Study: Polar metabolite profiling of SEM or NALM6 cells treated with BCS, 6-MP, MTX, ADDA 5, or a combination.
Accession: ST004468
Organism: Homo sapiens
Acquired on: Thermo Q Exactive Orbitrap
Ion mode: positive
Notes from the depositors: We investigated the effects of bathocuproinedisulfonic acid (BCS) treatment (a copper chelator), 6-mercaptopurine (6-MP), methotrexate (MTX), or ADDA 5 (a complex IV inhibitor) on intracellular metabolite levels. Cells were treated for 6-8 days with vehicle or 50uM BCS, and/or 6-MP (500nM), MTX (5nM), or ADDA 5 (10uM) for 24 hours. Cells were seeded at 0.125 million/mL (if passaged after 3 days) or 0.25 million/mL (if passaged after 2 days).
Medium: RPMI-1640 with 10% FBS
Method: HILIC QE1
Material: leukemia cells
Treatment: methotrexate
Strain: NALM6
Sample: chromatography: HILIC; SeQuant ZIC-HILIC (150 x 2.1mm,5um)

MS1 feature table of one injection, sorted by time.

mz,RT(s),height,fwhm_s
368.315,11,7.9e4,22
536.179,11,7.3e4,16
572.284,11,4.8e4,10
153.091,13,6.5e4,28
255.124,13,6.1e4,10
236.164,13,5.1e4,13
168.138,16,7.2e4,24
193.133,16,6.6e4,24
295.211,16,6.1e4,28
172.116,16,5.7e4,25
451.258,16,4.8e4,15
266.151,17,6.0e4,18
244.932,22,6.3e4,21
144.065,22,5.7e4,16
214.143,23,6.3e4,34
156.149,23,6.1e4,16
465.376,23,5.3e4,17
388.269,23,5.1e4,17
340.320,25,7.8e4,17
337.329,25,6.8e4,18
243.206,25,6.6e4,21
123.117,25,6.0e4,17
210.185,25,5.7e4,8
396.998,26,6.8e4,17
121.101,26,6.8e4,17
152.107,26,6.5e4,12
443.420,26,6.4e4,25
685.434,26,6.3e4,28
429.387,26,6.2e4,15
403.305,26,5.8e4,20
384.201,26,5.8e4,14
173.136,26,5.4e4,11
370.222,26,5.3e4,10
130.086,26,5.2e4,9
102.131,26,5.0e4,6
379.156,26,4.9e4,17
333.172,26,4.5e4,14
789.618,28,7.8e4,31
222.094,28,7.8e4,17
318.190,28,6.7e4,25
